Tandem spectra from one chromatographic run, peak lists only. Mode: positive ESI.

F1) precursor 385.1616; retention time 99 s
138.068	6
144.058	24
156.059	20
157.066	23
158.073	12
162.070	6
174.017	12
177.071	23
184.072	8
185.078	5
188.033	10
223.105	6
235.094	22
236.102	7
249.112	5
254.060	10
268.076	28
282.092	46
283.096	8
298.089	100
299.092	18
300.087	6
326.085	16
345.164	6

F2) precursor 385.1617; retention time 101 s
138.068	9
144.058	20
156.059	18
157.066	23
158.074	11
162.070	7
174.017	6
177.071	26
184.074	5
185.079	6
188.034	10
223.106	6
235.095	10
249.112	6
254.061	9
268.076	13
282.093	45
283.096	8
298.089	100
299.091	18
300.088	5
326.084	17

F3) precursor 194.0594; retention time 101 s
98.986	7
115.028	13
118.060	5
124.991	8
126.000	34
127.007	14
129.046	8
130.041	9
134.072	9
139.051	6
142.041	11
144.057	6
151.982	5
156.059	80
157.066	100
158.070	13
170.054	18
174.017	51
175.020	5
185.079	22

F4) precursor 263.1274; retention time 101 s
70.034	7
72.049	9
86.066	7
103.027	15
104.026	15
107.023	5
110.044	5
113.081	6
116.045	20
120.055	100
121.058	6
136.052	8
141.080	7
142.082	5
167.069	4
169.112	5
170.040	15
215.122	5

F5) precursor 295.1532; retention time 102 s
91.026	15
119.023	19
120.055	4
136.052	100
137.055	7

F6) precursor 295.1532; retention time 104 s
91.025	14
119.024	20
136.052	100
137.055	7

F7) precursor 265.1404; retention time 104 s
72.049	31
103.026	10
104.026	6
116.045	11
120.055	100
121.058	8
144.058	7
166.065	13

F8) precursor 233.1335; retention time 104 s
84.051	4
86.067	100
87.070	7
110.045	12
130.042	5
131.049	5
144.057	5
146.074	14
146.094	62
147.099	4
173.108	18

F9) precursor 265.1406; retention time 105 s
72.049	38
103.027	7
116.044	9
120.055	100
121.058	8
144.057	6
166.065	14

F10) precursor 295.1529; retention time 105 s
91.025	14
119.023	20
136.052	100
137.055	7

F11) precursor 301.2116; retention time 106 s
70.034	15
84.051	25
86.067	10
97.048	7
100.048	32
112.060	5
114.076	16
116.045	17
128.046	100
129.049	5
130.073	29
143.106	6
157.112	5
158.070	24
175.099	30
196.151	4
301.211	14

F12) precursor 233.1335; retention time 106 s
86.067	100
110.045	13
128.083	5
130.040	5
131.048	6
143.051	5
146.094	49
158.075	4
173.108	15

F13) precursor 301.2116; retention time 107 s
70.033	17
84.051	27
86.067	11
97.048	5
100.048	33
112.060	7
114.076	16
116.045	21
128.046	100
129.049	6
130.073	30
143.105	7
157.112	6
158.070	23
170.072	5
175.098	31
301.211	14

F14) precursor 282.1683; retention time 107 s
110.045	12
165.081	4
209.147	5
221.148	8
236.160	100
237.162	12
282.168	11

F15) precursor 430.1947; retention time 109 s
124.992	5
127.008	11
150.069	6
162.070	5
216.106	9
291.104	9
309.115	65
310.118	13
327.127	100
328.130	19
329.125	6
343.124	5
343.154	6
368.191	7
386.203	31
387.206	7

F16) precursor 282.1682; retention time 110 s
110.045	11
209.147	5
221.148	7
236.160	100
237.161	11
282.168	10

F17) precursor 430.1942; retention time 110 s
124.992	5
127.008	11
150.069	10
162.070	8
163.054	5
180.082	6
198.094	5
216.106	11
291.105	11
309.116	70
310.119	14
311.115	5
325.111	6
327.127	100
328.129	19
329.125	6
343.124	6
343.155	10
344.159	4
368.191	8
386.202	30
387.206	7

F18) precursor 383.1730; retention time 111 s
84.015	5
106.038	6
110.044	9
116.044	5
117.044	5
121.039	9
134.073	6
136.052	5
137.060	4
138.068	29
145.042	8
149.074	14
162.070	25
163.054	7
165.070	4
177.071	100
178.073	9
194.099	12
217.079	5
221.086	4
273.110	5
274.094	5
282.093	12
291.122	7
298.090	7

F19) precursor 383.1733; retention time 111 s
84.015	5
110.044	7
117.044	5
119.059	5
121.038	7
130.025	5
134.073	5
136.052	5
138.068	26
144.058	4
145.042	9
149.074	13
162.070	28
163.054	4
165.070	4
177.071	100
178.073	12
194.099	11
217.080	7
221.087	5
273.111	6
274.094	5
282.093	8
291.121	7
298.089	8

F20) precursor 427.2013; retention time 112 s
124.051	7
127.008	15
150.069	36
162.070	21
163.054	12
166.064	11
180.082	18
182.098	9
198.094	16
216.106	41
217.110	7
244.081	10
265.141	6
291.106	13
292.106	7
307.100	7
309.115	80
310.119	9
325.111	19
327.127	100
328.129	12
343.155	57
344.158	10
368.191	8
373.167	10
384.186	6
386.203	26
391.179	12

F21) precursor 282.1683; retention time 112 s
95.032	4
110.045	13
120.055	11
158.074	6
165.082	4
209.147	4
221.148	7
236.160	100
237.162	13
282.168	11

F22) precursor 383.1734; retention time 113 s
84.014	5
106.038	5
110.044	5
117.044	5
119.059	5
121.040	9
130.025	4
134.072	4
136.052	4
137.059	5
138.068	28
144.058	4
145.042	10
149.073	13
162.070	25
163.054	5
177.071	100
178.074	11
194.098	14
217.080	5
245.114	5
273.109	5
282.093	10
291.122	5
298.089	5

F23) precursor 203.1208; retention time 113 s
77.008	6
79.025	5
86.067	100
91.025	27
92.030	4
108.030	16
118.039	6
123.055	18
139.052	5
143.049	4
143.094	7
146.038	4
146.094	20
151.053	12
172.054	5

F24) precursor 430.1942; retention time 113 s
86.067	6
124.050	4
124.991	4
127.008	14
138.067	4
150.069	16
162.070	18
163.054	10
166.065	5
180.082	11
198.094	7
216.106	16
222.096	4
291.106	7
292.106	4
309.116	68
310.119	12
325.111	13
327.127	100
328.129	19
329.127	7
343.124	5
343.155	14
344.159	8
353.107	4
368.192	8
386.203	31
387.207	6

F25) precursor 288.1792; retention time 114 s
69.038	4
70.033	7
72.050	27
75.024	6
84.051	6
86.067	90
87.070	4
110.044	7
116.044	29
128.082	6
129.078	73
130.079	4
131.048	7
143.095	100
144.058	8
144.096	6
146.074	13
157.111	9
158.075	9
175.099	5

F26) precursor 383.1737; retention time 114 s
106.038	5
110.044	4
117.043	6
119.060	5
121.040	9
130.026	5
134.073	5
135.056	5
137.059	5
138.068	29
144.058	4
145.040	8
149.073	14
162.070	30
163.055	7
165.072	5
177.071	100
178.074	12
194.099	12
217.080	5
273.110	5
282.092	8
291.122	6
298.088	5

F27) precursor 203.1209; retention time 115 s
70.035	5
77.007	4
79.024	9
86.067	100
87.070	6
91.025	28
93.041	8
95.022	4
105.018	6
107.023	7
108.030	19
109.036	5
118.039	4
123.055	33
124.059	6
136.027	6
139.052	4
143.050	5
143.095	5
144.058	11
146.038	6
146.095	18
151.054	19
152.056	4
156.059	5
172.056	15

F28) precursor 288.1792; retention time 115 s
69.038	5
70.034	11
72.049	42
84.051	6
86.067	94
110.044	7
116.044	32
120.056	7
128.083	8
129.078	100
130.061	6
130.081	5
131.050	7
132.043	8
132.077	10
142.063	5
143.094	93
144.056	7
144.098	5
146.074	20
146.095	5
156.059	5
157.076	5
157.111	9
158.073	9
159.078	9
170.069	5
173.063	4

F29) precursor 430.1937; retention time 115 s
124.051	7
124.992	5
127.008	17
138.068	6
144.057	5
150.068	18
162.070	26
163.054	15
166.065	5
180.082	12
198.094	6
216.106	16
222.095	5
291.107	9
292.107	5
307.100	6
309.116	67
310.118	12
325.112	13
327.127	100
328.130	17
329.124	7
343.122	5
343.155	14
344.159	7
368.191	7
386.203	35
387.206	6

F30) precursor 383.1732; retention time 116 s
84.014	5
106.038	5
110.044	5
117.043	5
119.060	4
121.039	11
134.072	6
138.068	33
145.042	10
149.074	16
162.070	27
163.055	7
177.071	100
178.075	12
194.099	13
213.106	4
217.081	6
228.084	4
245.114	6
273.108	7
274.093	4
282.094	10
291.120	8
298.088	4

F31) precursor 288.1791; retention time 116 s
70.033	17
72.049	40
84.052	7
86.067	77
87.071	5
110.045	12
110.069	5
116.045	36
128.082	17
129.078	100
130.041	4
130.062	4
130.080	4
131.049	7
132.042	5
132.076	8
143.095	63
144.057	7
144.098	6
146.073	24
156.056	5
157.111	5
158.075	10
162.071	4
170.071	6
174.070	7
183.073	6

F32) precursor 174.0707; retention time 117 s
130.041	80
131.048	100
132.052	10
143.050	5
144.058	18
145.064	5
146.073	19
172.055	6

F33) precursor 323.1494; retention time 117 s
70.033	13
86.067	12
110.044	14
116.046	8
117.045	8
120.056	28
121.040	8
136.053	11
138.067	12
144.058	14
145.042	10
149.074	15
158.074	70
159.077	50
162.046	7
172.054	9
173.063	31
174.068	30
177.071	93
178.074	13
185.077	7
188.088	90
189.091	100
190.096	7
217.081	7
235.108	7
247.129	8
265.141	10

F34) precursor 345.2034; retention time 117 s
72.049	20
84.015	19
86.067	52
87.026	9
97.996	12
109.997	10
116.045	30
120.055	13
127.062	42
132.078	17
141.078	87
144.045	16
152.049	18
155.096	24
156.079	9
157.111	11
159.070	14
163.056	12
169.076	43
174.016	21
183.093	21
186.104	100
197.110	11
200.121	24
201.106	15
202.090	9
215.122	19
241.139	9

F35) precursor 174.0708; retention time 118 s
130.041	93
131.048	100
132.051	8
144.058	15
145.064	5
146.073	17

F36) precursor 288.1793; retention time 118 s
70.033	11
72.049	35
84.051	5
86.067	65
110.044	10
110.070	4
116.044	43
128.082	12
129.077	100
130.080	8
131.049	12
132.043	4
132.078	7
143.095	43
144.056	9
146.073	32
156.057	10
158.075	13
159.076	5
170.072	11
173.063	5
174.071	12
175.098	5
183.073	5

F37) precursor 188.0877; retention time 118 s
130.041	7
143.049	13
144.057	25
145.063	4
158.038	28
158.074	32
172.055	100
173.062	34

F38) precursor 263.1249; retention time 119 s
70.034	6
72.050	6
103.027	12
116.045	23
120.055	100
121.059	7

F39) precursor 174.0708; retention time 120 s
130.040	88
131.048	100
132.051	5
144.057	12
145.065	5
146.073	19

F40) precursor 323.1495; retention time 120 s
84.053	7
86.066	8
110.044	17
117.044	9
120.055	27
121.040	8
125.998	7
129.076	11
138.068	17
144.057	15
145.044	9
149.074	16
158.074	21
159.077	9
162.071	13
164.046	7
173.065	11
174.069	17
175.098	8
177.071	100
185.081	7
188.089	19
189.090	16
194.097	8
221.146	14
225.105	9
235.103	10
280.151	9

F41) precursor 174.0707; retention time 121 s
130.040	83
131.048	100
132.052	7
144.058	15
145.064	5
146.073	18

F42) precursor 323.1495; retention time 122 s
70.033	8
84.051	8
86.067	10
95.031	10
110.044	15
117.044	6
120.056	10
127.006	6
129.078	7
130.024	7
138.068	8
144.057	8
146.074	8
147.056	7
147.076	8
149.073	13
156.057	7
158.074	7
162.070	9
165.071	6
174.070	6
175.074	6
177.071	65
185.078	12
194.098	6
221.148	100
222.152	11
280.224	12

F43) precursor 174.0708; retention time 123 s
130.041	81
131.048	100
132.052	6
144.058	12
145.065	4
146.073	19

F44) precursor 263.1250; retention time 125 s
70.033	6
103.027	12
116.045	25
120.055	100
121.059	8

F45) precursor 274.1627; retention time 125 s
70.033	6
83.030	58
84.015	100
84.051	12
86.067	91
87.070	6
101.043	13
110.045	17
113.044	5
120.056	8
129.041	10
129.078	9
141.043	8
146.074	11
146.095	75
147.096	6
152.084	10
156.057	7
158.071	7
175.099	5
196.126	40
197.110	63
198.114	8
212.147	5
217.046	7
228.143	5
256.151	64
257.154	9

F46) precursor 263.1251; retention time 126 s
70.034	6
86.067	4
103.027	12
116.045	26
120.055	100
121.059	7

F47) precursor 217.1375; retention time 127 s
84.015	11
86.067	100
91.026	28
110.045	46
124.992	16
126.001	10
127.008	60
130.040	14
131.046	11
136.051	14
144.058	26
145.056	12
146.095	49
151.010	37
158.075	11
159.069	10
162.034	16
164.021	19
165.028	29
171.070	9
179.011	10
185.084	10
186.086	10
189.028	20
190.036	17
191.043	14
203.046	20
204.053	17

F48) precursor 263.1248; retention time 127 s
70.034	6
86.067	5
103.027	12
116.045	24
120.055	100
121.059	7

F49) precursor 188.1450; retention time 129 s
74.029	100
84.051	4
115.026	5
117.031	5
130.041	5
132.056	5
143.048	13
144.057	42
145.062	6
158.038	33
158.075	45
159.078	7
162.032	6
172.055	98
173.062	41

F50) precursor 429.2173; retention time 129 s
86.067	8
124.050	26
127.008	11
129.041	7
130.025	14
134.073	7
135.056	9
138.068	21
150.069	16
152.085	16
162.070	68
163.054	39
180.082	69
181.067	10
181.083	10
188.145	8
198.094	13
273.110	12
274.095	9
291.120	41
292.122	8
309.117	77
310.119	12
324.127	8
327.130	100
328.133	16
368.192	7
386.203	26

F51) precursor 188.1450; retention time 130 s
74.029	52
130.040	6
143.050	12
144.057	26
145.064	8
157.066	5
158.038	26
158.075	33
172.055	100
173.062	38

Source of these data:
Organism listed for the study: Several mushrooms species
Mass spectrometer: impact HD
Sample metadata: material: mushroom fruiting body tissue; extract: methanol; setting: wild collected, mushroom festival, rural
Dataset: Mount Pisgah Mushrooms 2019 Samples
